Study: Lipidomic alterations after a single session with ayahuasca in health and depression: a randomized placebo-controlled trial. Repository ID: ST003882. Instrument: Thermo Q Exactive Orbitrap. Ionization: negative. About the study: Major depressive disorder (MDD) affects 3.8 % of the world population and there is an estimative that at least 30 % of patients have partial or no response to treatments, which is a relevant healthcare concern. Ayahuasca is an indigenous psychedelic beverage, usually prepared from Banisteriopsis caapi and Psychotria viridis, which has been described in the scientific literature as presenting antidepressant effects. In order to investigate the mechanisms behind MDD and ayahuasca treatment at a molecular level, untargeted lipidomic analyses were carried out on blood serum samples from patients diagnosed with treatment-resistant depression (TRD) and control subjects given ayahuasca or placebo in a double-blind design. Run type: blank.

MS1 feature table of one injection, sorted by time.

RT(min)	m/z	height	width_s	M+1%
5.34	230.0282	9.4e4	34	-
5.34	285.2076	8.5e4	6	-
5.34	377.1822	6.8e4	4	-
5.35	290.9061	8.1e4	6	-
5.35	457.9986	7.3e4	44	-
5.38	366.9936	1.8e5	71	-
5.38	470.2608	1.1e5	37	-
5.38	194.9282	9.4e4	26	-
5.38	219.9992	7.8e4	16	-
5.38	291.0075	7.1e4	9	-
5.39	492.2469	9.7e4	5	-
5.39	211.9316	8.6e4	8	-
5.40	221.9995	8.5e4	21	-
5.40	183.0046	8.0e4	8	-
5.42	331.1764	9.7e4	6	-
5.43	279.9180	4.1e5	5	-
5.43	242.2208	2.3e5	21	-
5.43	202.9968	1.6e5	7	-
5.43	173.1183	1.4e5	17	-
5.43	267.2332	1.4e5	87	-
5.43	357.1921	1.4e5	9	-
5.43	369.3012	1.4e5	7	-
5.43	259.1553	1.2e5	10	-
5.43	169.0170	1.2e5	10	-
5.43	155.1077	1.1e5	11	-
5.43	253.1449	1.0e5	4	-
5.44	392.2656	3.4e5	8	-
5.44	213.0257	3.1e5	7	-
5.44	134.8651	2.9e5	20	-
5.44	381.3375	2.3e5	6	-
5.44	299.1497	1.6e5	6	-
5.44	271.1191	1.6e5	12	-
5.44	239.1289	1.5e5	6	-
5.44	140.9733	1.5e5	13	-
5.44	341.1965	1.4e5	9	-
5.44	259.1188	1.4e5	10	-
5.44	229.0446	1.2e5	10	-
5.44	301.1293	1.1e5	5	-
5.44	361.1879	9.5e4	12	-
5.44	229.1083	8.3e4	4	-
5.45	318.0364	3.8e5	6	-
5.45	507.3542	3.0e5	8	-
5.45	613.5413	3.0e5	6	-
5.45	159.0663	2.9e5	7	-
5.45	467.2864	2.5e5	8	-
5.45	816.5769	2.4e5	69	-
5.45	445.2572	2.4e5	8	-
5.45	494.3415	2.3e5	6	-
5.45	287.0445	2.3e5	4	-
5.45	139.0071	2.1e5	5	-
5.45	241.1446	2.0e5	8	-
5.45	141.0612	1.9e5	20	-
5.45	473.2820	1.9e5	5	-
5.45	257.1033	1.7e5	8	-
5.45	157.0506	1.7e5	9	-
5.45	437.0244	1.6e5	7	-
5.45	257.1398	1.4e5	10	-
5.45	243.1600	1.4e5	12	-
5.45	201.0769	1.4e5	12	-
5.45	227.0925	9.7e4	12	-
5.46	417.3222	3.5e5	8	-
5.46	661.5262	3.4e5	4	-
5.46	390.2730	3.2e5	5	-
5.46	265.1482	2.8e5	8	-
5.46	215.0925	2.6e5	8	-
5.46	199.0978	2.5e5	7	-
5.46	339.2907	2.2e5	6	-
5.46	198.0482	2.1e5	8	-
5.46	319.0338	2.1e5	6	-
5.46	217.1081	1.9e5	6	-
5.46	689.5574	1.9e5	5	-
5.46	216.9190	1.6e5	9	-
5.46	327.2544	1.6e5	6	-
5.46	382.0130	1.6e5	33	-
5.46	304.9643	1.6e5	9	-
5.46	300.0813	1.6e5	9	-
5.46	125.9000	1.6e5	9	-
5.46	283.1919	1.5e5	11	-
5.46	331.1403	1.5e5	16	-
5.46	184.0979	1.1e5	9	-
5.46	163.0401	1.0e5	15	-
5.46	139.0766	8.8e4	13	-
5.47	513.3025	3.7e5	9	-
5.47	372.2752	3.6e5	6	-
5.47	228.2050	2.4e5	45	-
5.47	228.0454	2.3e5	12	-
5.47	363.0431	2.3e5	5	-
5.47	207.0122	2.3e5	6	-
5.47	417.2122	2.3e5	9	-
5.47	377.0048	2.2e5	4	-
5.47	619.3000	2.0e5	10	-
5.47	412.9807	1.7e5	6	-
5.47	173.0818	1.6e5	9	-
5.47	140.9719	1.6e5	52	-
5.47	183.0332	1.5e5	9	-
5.47	273.1348	1.5e5	11	-
5.47	243.1239	1.5e5	21	-
5.47	393.2691	1.5e5	9	-
5.47	301.1660	1.4e5	9	-
5.47	185.0279	1.4e5	7	-
5.47	225.1134	1.4e5	12	-
5.47	246.9943	1.3e5	14	-
5.47	294.1795	1.1e5	7	-
5.49	437.2761	2.6e5	9	-
5.49	253.2175	2.5e5	9	-
5.49	127.0401	1.9e5	20	-
5.49	271.2282	1.6e5	11	-
5.49	408.8702	1.5e5	12	-
5.49	329.1609	1.5e5	9	-
5.49	298.1563	1.1e5	9	-
5.49	472.9169	9.4e4	5	-
5.50	355.0110	4.2e5	10	33
5.50	471.2818	2.7e5	7	-
5.50	496.3135	2.1e5	11	-
5.50	315.1453	1.9e5	13	-
5.50	423.3848	1.7e5	9	-
5.50	221.0669	1.5e5	8	-
5.50	351.2210	1.5e5	32	-
5.50	430.9917	1.4e5	7	-
5.50	173.0454	1.1e5	8	-
5.50	270.2523	1.0e5	18	-
5.51	490.2500	2.8e5	11	-
5.51	354.0133	2.8e5	11	-
5.51	282.9714	1.7e5	7	-
5.51	510.3286	1.5e5	10	-
5.51	515.3000	1.5e5	5	-
5.51	248.0800	1.4e5	18	-
5.51	531.2841	1.4e5	11	-
5.51	280.2365	1.4e5	16	-
5.51	125.0972	1.4e5	26	-
5.51	161.0456	1.2e5	4	-
5.51	227.1291	1.1e5	24	-
5.51	440.2511	1.0e5	6	-
5.51	301.1299	9.5e4	12	-
5.51	213.0156	9.4e4	6	-
5.51	361.0124	9.0e4	4	-
5.51	117.0558	8.2e4	33	-
5.52	491.2449	3.6e5	12	-
5.52	125.0432	1.1e5	7	-
5.52	126.9872	9.2e4	6	-
5.52	155.1078	9.1e4	82	-
5.54	279.9181	4.2e5	3	-
5.54	567.2251	1.5e5	26	-
5.54	442.9799	1.3e5	119	-
5.54	378.9856	1.1e5	5	-
5.55	157.9943	1.0e5	15	-
5.55	112.0017	8.0e4	68	-
5.56	216.9885	1.3e5	5	-
5.56	211.9314	8.1e4	5	-
5.56	127.0765	7.8e4	8	-
5.56	225.1496	7.6e4	7	-
5.57	139.0231	7.9e4	5	-
5.58	141.0123	2.1e5	7	-
5.58	146.9714	1.1e5	6	-
5.58	142.0122	8.4e4	46	-
5.58	241.1810	8.1e4	15	-
5.58	313.2388	7.5e4	6	-
5.60	141.0114	2.7e5	30	-
5.60	237.9507	9.1e4	32	-
5.60	333.1557	8.3e4	25	-
5.60	142.9097	7.5e4	5	-
5.60	226.1450	6.9e4	5	-
5.62	424.8566	8.6e4	34	-
5.62	131.0614	6.8e4	10	-
5.66	435.8620	8.1e4	7	-
5.66	431.2286	7.2e4	19	-
5.67	357.1920	8.9e4	10	-
5.67	211.9315	8.8e4	6	-
5.67	175.0976	8.1e4	76	-
5.68	373.8977	1.7e5	113	-
5.68	146.9719	1.1e5	6	-
5.68	365.8889	1.0e5	13	-
5.68	146.9599	9.9e4	8	-
5.68	301.0779	8.1e4	20	-
5.68	347.8784	8.0e4	40	-
5.68	320.9973	6.8e4	15	-
5.68	230.0282	6.8e4	22	-
5.69	255.1240	7.0e4	10	-
5.71	597.2178	1.1e5	113	-
5.71	344.9991	8.6e4	29	-
5.71	572.8053	6.9e4	12	-
5.72	279.9181	2.9e5	10	-
5.72	469.8855	1.2e5	31	-
5.72	413.2208	8.8e4	9	-
5.72	113.0245	7.4e4	4	-
5.72	490.8737	7.2e4	17	-
5.72	146.9186	7.1e4	109	-
5.72	343.1762	6.8e4	13	-
5.73	465.3423	1.5e5	7	-
5.73	619.3006	1.1e5	15	-
5.73	215.1653	7.7e4	28	-
5.73	415.2338	7.2e4	48	-
5.73	512.8384	6.8e4	12	-
5.74	394.9815	1.3e5	43	-
5.74	381.0335	7.1e4	5	-
5.75	219.9993	8.7e4	29	-
5.77	176.9811	8.6e4	18	-
5.77	226.1452	7.7e4	10	-
5.77	178.1237	7.2e4	4	-
5.77	229.1445	7.2e4	14	-
5.78	360.1930	9.2e4	3	-
5.78	221.8005	7.3e4	18	-
5.78	192.1395	7.0e4	17	-
5.79	173.0456	8.2e4	27	-
5.79	206.9805	7.1e4	7	-
5.79	216.9859	7.0e4	10	-
5.80	141.0628	1.1e5	18	-
5.80	131.0615	8.4e4	80	-
5.80	193.0871	6.9e4	7	-
5.82	445.2436	8.9e4	17	-
5.82	145.0870	8.4e4	101	-
5.82	371.1709	7.4e4	22	-
5.82	127.0766	7.1e4	5	-
5.82	331.1765	6.9e4	37	-
5.83	165.0409	8.6e4	62	-
5.83	183.0047	8.4e4	15	-
5.84	289.9088	1.2e5	51	-
5.84	290.9060	8.3e4	40	-
5.85	125.9002	1.4e5	15	-
5.85	380.2552	1.4e5	6	-
5.85	270.8988	1.2e5	58	-
5.85	178.0956	1.1e5	30	-
5.86	689.5584	1.5e5	5	-
5.88	216.9889	1.4e5	18	-
5.88	146.9717	1.2e5	9	-
5.88	139.0232	7.7e4	8	-
5.89	189.9795	6.8e4	7	-
5.90	148.9702	2.5e5	113	-
5.90	251.1484	7.4e4	22	-
5.91	369.3012	8.9e4	48	-
5.91	731.5349	7.3e4	5	-
5.91	129.0195	7.1e4	16	-
5.93	146.9717	1.3e5	19	-
5.93	216.9875	1.2e5	12	-
5.93	479.3229	7.6e4	5	-
5.93	157.0356	7.2e4	13	-
5.94	365.8888	1.2e5	37	-
5.94	372.8659	9.1e4	30	-
5.95	476.9851	1.1e5	22	-
5.95	234.9288	1.1e5	32	-
5.95	512.8386	8.1e4	29	-
5.95	490.8732	7.7e4	13	-
5.96	190.8947	1.5e5	49	-
5.96	194.9282	1.1e5	35	-
5.96	233.9787	9.1e4	45	-
5.96	217.0208	8.2e4	30	-
5.96	161.0455	7.7e4	8	-
5.96	188.9719	7.1e4	15	-
5.97	348.8759	1.7e5	116	-
5.97	211.9314	8.3e4	22	-
5.97	113.0245	7.0e4	12	-
6.00	141.0614	1.3e5	24	-
6.01	415.3068	4.3e5	10	30
6.02	434.9326	1.1e5	10	-
6.02	125.9001	1.1e5	24	-
6.02	139.0766	7.7e4	10	-
6.02	413.2201	7.0e4	18	-
6.04	336.8939	1.1e5	47	-
6.04	345.1556	9.4e4	83	-
6.04	221.8004	6.8e4	9	-
6.05	532.9817	1.3e5	46	-
6.05	437.2006	1.1e5	9	-
6.05	371.1709	7.7e4	3	-
6.05	301.1658	7.5e4	21	-
6.06	391.3160	1.3e5	9	-
6.06	255.9490	1.2e5	63	-
6.06	357.1921	9.3e4	29	-
6.06	375.1662	8.4e4	7	-
6.06	171.0665	7.2e4	21	-
6.06	229.1444	7.0e4	13	-
6.07	169.0171	8.3e4	61	-
6.07	172.1062	8.2e4	5	-
6.08	303.1452	7.6e4	10	-
6.08	572.8048	7.1e4	10	-
6.10	279.9180	3.7e5	3	-
6.10	371.8684	1.3e5	29	-
6.10	378.9852	7.3e4	21	-
6.10	492.2466	6.8e4	15	-
6.10	142.9752	6.8e4	7	-
6.11	141.0113	2.7e5	26	-
6.11	360.0169	1.3e5	91	-
6.11	217.0863	1.2e5	19	-
6.11	257.2397	1.0e5	19	-
6.11	229.1080	8.4e4	7	-
6.11	301.0778	7.0e4	8	-
6.11	332.8841	7.0e4	12	-
6.12	295.9204	1.6e5	74	-
6.12	465.2727	1.3e5	5	-
6.12	237.9506	1.0e5	53	-
6.12	117.0558	7.4e4	20	-
6.12	123.0565	7.3e4	10	-
6.13	161.0456	9.6e4	27	-
6.13	274.9624	9.1e4	40	-
6.13	255.9607	8.2e4	17	-
6.13	139.0071	7.7e4	4	-
6.13	361.1871	7.5e4	23	-
6.15	315.9275	2.5e5	117	-
6.15	225.1134	7.6e4	10	-
6.16	187.1341	1.2e5	37	-
6.16	283.1918	7.4e4	14	-
6.17	441.0181	1.5e5	59	-
6.17	229.0449	7.8e4	19	-
6.17	183.0331	7.0e4	51	-
6.20	355.9780	3.6e5	114	-
6.20	423.3844	1.0e5	41	-
6.20	428.9152	9.4e4	18	-
6.20	140.9863	9.2e4	68	-
6.20	149.0095	7.1e4	8	-
6.20	173.0456	7.0e4	29	-
6.21	146.9599	1.2e5	10	-
6.21	407.2655	9.9e4	40	-
6.21	300.2629	8.0e4	10	-
6.21	591.2798	8.0e4	16	-
6.21	215.1654	7.9e4	20	-
6.21	333.1557	7.8e4	10	-
6.22	229.1444	8.1e4	44	-
6.23	375.1663	8.1e4	11	-
6.23	372.8655	8.0e4	12	-
6.23	407.2824	8.0e4	4	-
6.24	113.0609	9.8e4	105	-
6.26	255.1240	7.4e4	27	-
6.27	125.8998	1.1e5	25	-
6.28	492.2468	7.6e4	6	-
6.28	221.8004	7.2e4	13	-
6.29	242.1763	2.6e5	9	-
6.29	223.7984	9.7e4	54	-
6.29	431.2286	8.2e4	29	-
6.31	408.8699	1.1e5	48	-
6.31	415.1983	6.8e4	6	-
6.32	357.1922	8.0e4	5	-
6.32	424.8564	7.3e4	32	-
6.33	301.0778	7.7e4	22	-
6.33	111.0201	7.6e4	105	-
6.33	234.9286	7.4e4	18	-
6.33	459.2610	6.8e4	4	-
6.35	204.0265	1.0e5	23	-
6.37	285.2074	7.6e4	49	-
6.37	213.0156	7.2e4	19	-
6.38	221.9995	1.0e5	54	-
6.38	140.9738	8.5e4	14	-
6.39	213.1135	8.2e4	31	-
6.42	130.9922	1.6e5	85	-
6.42	229.1080	8.1e4	21	-
6.43	385.9707	1.2e5	91	-
6.43	219.9992	9.0e4	47	-
6.44	141.0114	2.8e5	48	-
6.44	141.0615	1.3e5	18	-
6.44	176.9810	1.2e5	10	-
6.44	371.1708	8.0e4	7	-
6.45	465.2730	1.3e5	13	-
6.45	146.9599	1.0e5	8	-
6.47	188.8977	1.9e5	112	-
6.47	149.0608	8.1e4	77	-
6.47	407.2653	7.2e4	21	-
6.48	283.1916	7.1e4	24	-
6.48	301.1296	6.9e4	7	-
6.49	301.1657	9.4e4	43	-
6.49	136.0167	6.8e4	10	-
6.50	171.0664	9.0e4	18	-
6.50	192.1395	8.2e4	12	-
6.51	375.8945	1.2e5	54	-
6.51	344.9991	1.1e5	77	-
6.51	378.9853	8.6e4	55	-
6.51	206.9805	6.8e4	8	-
6.54	188.0354	1.2e5	48	-
6.54	614.9846	1.1e5	47	-
6.55	346.8788	3.2e5	115	-
6.55	236.9532	1.2e5	88	-
6.55	314.9157	9.2e4	117	-
6.55	298.1565	7.5e4	8	-
6.55	221.8004	7.4e4	9	-
6.55	508.8133	7.1e4	4	-
6.55	188.9719	6.9e4	24	-
6.56	624.2366	1.2e5	7	-
6.56	149.0095	8.5e4	26	-
6.56	391.3155	7.9e4	7	-
6.56	218.9634	7.0e4	50	-
6.56	376.8911	7.0e4	4	-
6.56	378.0586	6.9e4	10	-
6.58	366.8861	2.2e5	113	-
6.58	361.0121	1.3e5	20	-
6.58	146.9718	1.1e5	7	-
6.58	433.9555	8.8e4	76	-
6.58	165.0557	6.8e4	16	-
6.59	415.2339	7.6e4	5	-
6.59	343.1763	7.3e4	40	-
6.60	336.8939	1.2e5	59	-
6.60	225.1135	7.8e4	36	-
6.61	216.9180	1.4e5	14	-
6.63	173.0455	8.6e4	28	-
6.64	142.0121	8.5e4	51	-
6.64	357.1921	8.1e4	29	-
6.65	140.9720	1.4e5	13	-
6.65	256.9196	1.2e5	89	-
6.65	336.9521	8.1e4	88	-
6.65	347.1711	7.5e4	10	-
6.66	116.0799	7.8e4	15	-
6.66	161.0456	7.7e4	8	-
6.67	591.2797	1.1e5	27	-
6.67	216.0045	1.1e5	21	-
